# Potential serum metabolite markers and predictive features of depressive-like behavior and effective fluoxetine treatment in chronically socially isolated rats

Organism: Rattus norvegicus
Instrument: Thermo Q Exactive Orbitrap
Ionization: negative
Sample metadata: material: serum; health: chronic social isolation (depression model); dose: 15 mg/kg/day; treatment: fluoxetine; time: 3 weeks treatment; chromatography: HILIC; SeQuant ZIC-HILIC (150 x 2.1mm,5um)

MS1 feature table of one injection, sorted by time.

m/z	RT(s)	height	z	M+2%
255.233	484	8.6e4	-	-
160.898	484	5.9e4	-	-
162.895	484	5.7e4	-	-
138.032	484	5.4e4	-	-
187.943	484	3.9e4	-	-
474.262	484	3.8e4	-	-
177.041	484	3.2e4	-	-
138.021	484	3.1e4	-	-
146.047	484	3.0e4	-	-
232.932	484	2.8e4	-	-
115.022	484	2.3e4	-	-
221.013	484	2.3e4	-	-
265.148	484	2.2e4	-	-
138.861	484	2.2e4	-	-
109.042	484	1.7e4	-	-
229.937	484	1.7e4	-	-
115.078	484	1.3e4	-	-
117.930	484	1.1e4	-	-
311.169	484	1.1e4	-	-
215.033	488	5.0e5	1	31
160.843	488	4.8e5	-	-
162.840	488	4.6e5	-	-
103.041	488	4.6e5	-	-
171.115	488	3.8e5	-	-
199.806	488	3.8e5	-	-
464.315	488	3.1e5	-	-
128.934	488	2.5e5	-	-
242.052	488	2.3e5	-	-
155.875	488	1.3e5	-	-
310.097	488	1.3e5	-	-
84.991	488	4.6e4	-	-
635.284	488	3.1e4	-	-
342.957	488	2.1e4	-	-
364.107	488	1.9e4	-	-
229.953	488	1.8e4	-	-
89.043	488	1.7e4	-	-
185.119	488	1.2e4	-	-
165.079	491	5.4e4	-	-
215.068	491	2.6e4	-	-
840.577	495	1.1e5	-	-
195.052	495	9.5e4	-	-
89.047	495	7.0e4	-	-
188.950	495	2.8e4	-	-
838.597	495	2.7e4	-	-
128.961	495	1.2e4	-	-
238.039	498	4.7e5	-	-
190.929	498	2.5e5	-	-
870.587	498	1.6e5	1	21
146.940	498	9.2e4	-	-
816.534	498	5.3e4	1	-
171.948	498	4.6e4	-	-
866.556	498	4.4e4	-	-
812.581	498	4.2e4	-	-
192.929	498	4.1e4	-	-
194.925	498	2.3e4	-	-
102.950	498	2.1e4	-	-
235.927	498	1.9e4	-	-
144.960	498	1.7e4	-	-
146.925	498	1.6e4	-	-
188.934	498	1.3e4	-	-
544.268	501	2.3e5	1	-
816.577	501	1.8e5	1	-
800.545	501	1.3e5	1	-
868.570	501	5.1e4	-	-
125.930	501	1.5e4	-	-
89.040	501	1.0e4	-	-
215.011	501	8.9e3	-	-
147.046	505	3.0e5	-	-
111.021	505	2.9e5	-	-
244.109	505	1.5e5	-	-
310.002	505	1.3e5	-	-
788.545	505	1.3e5	1	-
225.550	505	6.8e4	-	-
792.533	505	5.4e4	-	-
193.036	505	3.3e4	-	-
522.284	505	2.1e4	-	-
313.057	508	4.8e5	-	-
233.078	508	3.1e5	1	-
846.587	508	3.0e5	1	-
238.130	508	2.5e5	-	-
143.047	508	2.2e5	-	-
842.556	508	2.0e5	1	-
184.075	508	2.0e5	-	-
844.571	508	1.6e5	1	-
776.545	508	1.3e5	1	-
354.162	508	1.2e5	-	-
186.072	508	4.9e4	-	-
520.267	508	4.9e4	-	-
742.542	508	2.3e4	-	-
145.088	508	1.6e4	-	-
764.582	511	1.3e5	1	-
315.072	511	1.1e5	-	-
858.551	511	1.0e5	1	-
239.078	511	8.0e4	-	-
299.098	511	7.8e4	-	-
886.582	511	7.1e4	-	-
138.032	511	3.6e4	-	-
162.050	511	3.1e4	-	-
255.072	511	2.6e4	-	-
834.618	511	2.4e4	-	-
524.299	511	2.3e4	-	-
248.114	515	3.6e5	-	-
329.093	515	3.5e5	-	-
144.104	515	3.0e5	-	-
285.083	515	3.0e5	1	-
132.869	515	2.8e5	-	-
75.009	515	2.7e5	-	-
188.094	515	2.7e5	-	-
296.081	515	2.4e5	-	-
116.908	515	2.3e5	-	-
306.999	515	1.8e5	-	-
134.866	515	1.7e5	-	-
223.040	515	1.3e5	-	-
308.996	515	1.2e5	-	-
293.049	515	1.1e5	-	-
428.177	515	8.5e4	-	-
178.881	515	8.4e4	-	-
340.960	515	7.1e4	-	-
874.546	515	6.5e4	-	-
160.898	515	6.3e4	-	-
133.052	515	6.3e4	-	-
150.050	515	5.3e4	-	-
204.125	515	5.2e4	-	-
89.035	515	4.9e4	-	-
457.236	515	4.8e4	1	-
78.986	515	3.1e4	-	-
102.029	515	2.6e4	-	-
232.932	515	2.5e4	-	-
292.140	515	2.4e4	-	-
95.015	515	2.1e4	-	-
127.941	515	1.6e4	-	-
128.934	518	4.1e5	-	-
140.011	518	3.4e5	-	-
225.025	518	2.2e5	-	-
117.021	518	2.0e5	-	-
116.930	518	1.8e5	-	-
317.021	518	1.1e5	-	-
144.047	518	6.8e4	-	-
161.010	518	6.2e4	-	-
278.107	518	6.1e4	-	-
200.039	518	5.7e4	-	-
433.236	518	5.4e4	-	-
285.031	518	3.8e4	-	-
116.037	518	3.3e4	-	-
240.979	518	2.7e4	-	-
193.072	518	2.6e4	-	-
160.045	518	2.4e4	-	-
172.026	518	2.2e4	-	-
236.106	518	2.2e4	-	-
187.098	518	2.0e4	-	-
191.020	518	1.9e4	-	-
84.944	518	1.9e4	-	-
447.060	518	1.7e4	-	-
325.184	518	1.7e4	-	-
208.055	518	1.7e4	-	-
157.015	521	6.2e4	-	-
344.954	521	2.2e4	-	-
99.927	521	1.8e4	-	-
148.992	521	1.8e4	-	-
102.958	521	1.5e4	-	-
86.000	524	2.2e5	-	-
263.063	524	9.8e4	-	-
187.943	524	5.0e4	-	-
135.972	524	2.3e4	-	-
178.978	524	1.9e4	-	-
68.014	524	1.9e4	-	-
68.996	524	1.6e4	-	-
110.001	524	1.5e4	-	-
308.005	524	1.1e4	-	-
300.039	528	4.9e5	1	-
853.644	528	7.5e4	-	-
267.072	528	7.3e4	-	-
120.014	528	4.6e4	-	-
131.047	528	2.7e4	-	-
229.937	528	1.5e4	-	-
71.014	531	4.7e5	-	-
276.017	531	4.1e5	-	-
855.660	531	3.9e5	-	-
829.644	531	2.7e5	-	-
137.106	531	1.6e5	-	-
831.660	531	1.6e5	1	-
175.037	531	1.0e5	-	-
182.014	531	9.4e4	-	-
843.659	531	6.9e4	-	-
132.031	531	6.8e4	-	-
845.675	531	6.5e4	-	-
140.987	531	5.3e4	-	-
89.028	535	2.8e5	-	-
775.597	535	2.1e5	1	-
773.581	535	1.3e5	-	-
687.539	538	3.6e5	-	-
733.551	538	2.8e5	-	-
381.188	538	2.3e5	-	-
293.176	538	1.8e5	1	-
230.997	538	1.1e5	-	-
121.042	538	9.1e4	-	-
143.071	538	8.8e4	-	-
113.001	538	4.3e4	-	-
180.880	538	3.7e4	-	-
265.148	538	3.6e4	-	-
144.068	538	3.0e4	-	-
69.009	538	2.6e4	-	-
382.118	538	2.6e4	-	-
118.052	538	1.7e4	-	-
180.035	541	2.7e5	-	-
152.987	541	9.4e4	-	-
342.957	541	7.2e4	-	-
860.694	541	7.2e4	-	-
145.052	541	7.2e4	-	-
146.047	541	5.3e4	-	-
329.109	541	4.6e4	-	-
315.093	541	4.2e4	-	-
846.680	541	3.8e4	-	-
283.078	541	3.2e4	-	-
173.083	541	2.6e4	-	-
147.031	544	3.2e5	-	-
748.426	544	2.9e5	-	-
632.358	544	2.6e5	-	-
163.062	544	7.2e4	-	-
159.067	544	3.9e4	-	-
126.021	544	3.8e4	-	-
612.388	548	4.8e5	1	-
142.094	548	1.8e5	-	-
610.373	548	1.7e5	-	-
60.038	548	1.3e5	-	-
158.047	548	8.1e4	-	-
233.155	548	4.4e4	-	-
62.817	551	4.6e5	-	-
608.358	551	3.3e5	-	-
720.394	551	2.7e5	-	-
552.332	551	1.8e5	-	-
562.317	551	1.8e5	-	-
62.929	551	1.4e5	-	-
494.325	551	1.2e5	-	-
744.394	551	1.2e5	-	-
256.060	551	1.2e5	-	-
162.984	551	5.5e4	-	-
582.338	551	5.4e4	-	-
154.059	554	3.0e5	-	-
255.233	554	2.6e5	-	-
135.086	554	2.4e5	-	-
61.591	554	1.8e5	-	-
60.262	554	8.4e4	-	-
135.337	554	5.9e4	-	-
62.039	554	5.4e4	-	-
151.041	554	3.2e4	-	-
544.318	558	2.7e5	1	34
478.294	558	2.1e5	-	-
161.023	558	5.0e4	-	-
518.283	561	4.2e5	-	-
125.874	561	3.4e5	-	-
198.809	561	3.0e5	-	-
466.293	561	2.6e5	-	-
378.242	561	2.0e5	-	-
734.366	561	1.8e5	-	-
89.029	561	1.1e5	-	-
380.257	561	1.0e5	-	-
155.875	561	8.1e4	-	-
122.026	561	6.3e4	-	-
285.061	564	3.3e5	-	-
127.871	564	2.3e5	-	-
544.336	564	1.8e5	-	-
207.838	564	1.7e5	-	-
89.002	564	1.1e5	-	-
738.398	564	1.0e5	-	-
570.297	568	2.1e5	-	-
91.974	568	1.8e5	-	-
339.898	571	4.8e5	-	-
85.030	571	4.5e5	-	-
341.895	571	3.8e5	-	-
89.022	571	3.6e5	-	-
303.921	571	3.5e5	-	-
376.039	571	2.5e5	-	-
217.014	571	2.2e5	-	-
95.015	571	2.0e5	-	-
217.116	571	1.8e5	-	-
305.918	571	1.8e5	-	-
165.041	574	4.5e5	-	-
321.039	574	4.4e5	-	-
214.951	574	4.3e5	-	-
323.036	574	4.2e5	-	-
289.069	574	4.1e5	-	-
537.046	574	3.1e5	-	-
196.812	574	2.2e5	-	-
700.170	574	6.3e4	-	-
87.973	577	3.9e5	-	-
292.140	580	4.2e5	-	-
247.040	580	3.5e5	-	-
197.023	580	2.6e5	-	-
128.037	580	2.4e5	-	-
328.117	580	2.4e5	-	-
214.946	580	1.9e5	-	-
168.837	580	1.5e5	-	-
96.923	580	1.4e5	-	-
213.017	580	1.3e5	-	-
108.903	580	7.1e4	-	-
178.052	580	6.1e4	-	-
462.989	584	4.8e5	-	-
123.951	584	3.9e5	-	-
313.098	584	3.9e5	-	-
82.972	584	2.8e5	-	-
136.893	584	2.8e5	-	-
74.940	584	2.7e5	-	-
82.955	584	2.6e5	-	-
170.834	584	2.1e5	-	-
511.055	584	1.3e5	-	-
311.044	584	1.2e5	-	-
84.952	584	1.1e5	-	-
172.831	584	1.0e5	-	-
135.896	584	9.6e4	-	-
159.846	584	8.4e4	-	-
277.051	584	8.2e4	-	-
153.870	587	2.2e5	-	-
155.867	587	1.5e5	-	-
343.103	587	1.4e5	-	-
161.023	587	6.7e4	-	-
163.841	590	4.8e5	-	-
202.109	590	4.5e5	-	-
257.055	590	4.3e5	-	-
207.837	590	3.8e5	-	-
205.840	590	3.6e5	-	-
136.864	590	3.5e5	-	-
288.156	590	2.7e5	-	-
227.104	590	2.3e5	-	-
203.800	590	1.9e5	-	-
217.120	590	1.4e5	-	-
162.847	590	1.1e5	-	-
89.015	590	7.9e4	-	-
157.015	590	7.6e4	-	-
161.010	590	6.2e4	-	-
433.236	590	4.9e4	-	-
138.861	590	4.6e4	-	-
339.898	593	3.6e5	-	-
219.846	593	3.1e5	-	-
86.000	593	2.4e5	-	-
275.054	593	2.0e5	-	-
221.843	593	1.9e5	-	-
411.123	593	1.6e5	-	-
568.361	593	1.2e5	-	-
66.010	593	1.0e5	-	-
89.034	597	4.9e4	-	-
293.114	600	4.0e5	-	-
243.135	600	1.1e5	-	-
342.957	600	1.0e5	-	-
93.009	600	3.6e4	-	-
206.050	603	4.4e5	-	-
248.054	603	4.3e5	-	-
89.047	603	1.1e5	-	-
224.970	603	9.1e4	-	-
129.068	603	9.0e4	-	-
223.027	603	5.9e4	-	-
144.068	603	5.6e4	-	-
160.898	603	5.5e4	-	-
83.014	606	4.8e5	-	-
129.057	606	4.4e5	1	-
217.037	606	3.0e5	-	-
107.036	606	3.0e5	-	-
267.072	606	2.9e5	-	-
97.030	606	2.2e5	-	-
127.053	606	2.1e5	-	-
122.026	606	2.0e5	-	-
60.017	606	1.4e5	-	-
99.046	606	1.4e5	-	-
117.057	606	1.3e5	-	-
272.098	606	1.3e5	-	-
111.010	606	9.2e4	-	-
207.995	606	9.1e4	-	-
81.035	606	6.9e4	-	-
158.083	606	6.8e4	-	-
82.030	606	6.8e4	-	-
103.005	606	5.1e4	-	-
342.083	609	4.1e5	-	-
99.010	609	3.1e5	-	-
73.030	609	3.0e5	-	-
115.041	609	2.7e5	-	-
179.046	609	2.7e5	-	-
367.105	609	2.6e5	-	-
72.993	609	2.2e5	-	-
293.049	609	2.2e5	-	-
138.057	609	2.2e5	-	-
179.120	609	1.9e5	-	-
306.999	609	1.8e5	-	-
300.076	609	1.7e5	-	-
89.048	609	1.4e5	-	-
131.047	609	1.2e5	-	-
308.996	609	1.2e5	-	-
221.031	609	1.0e5	-	-
195.052	609	1.0e5	-	-
225.100	609	9.7e4	-	-
312.076	609	9.6e4	-	-
162.895	609	7.9e4	-	-
159.031	609	7.0e4	-	-
89.034	609	6.5e4	-	-
366.109	609	6.2e4	-	-
646.523	609	5.8e4	-	-
294.119	612	5.0e5	-	-
239.077	612	2.4e5	-	-
129.021	612	1.9e5	-	-
193.036	612	1.4e5	-	-
132.068	612	1.3e5	-	-
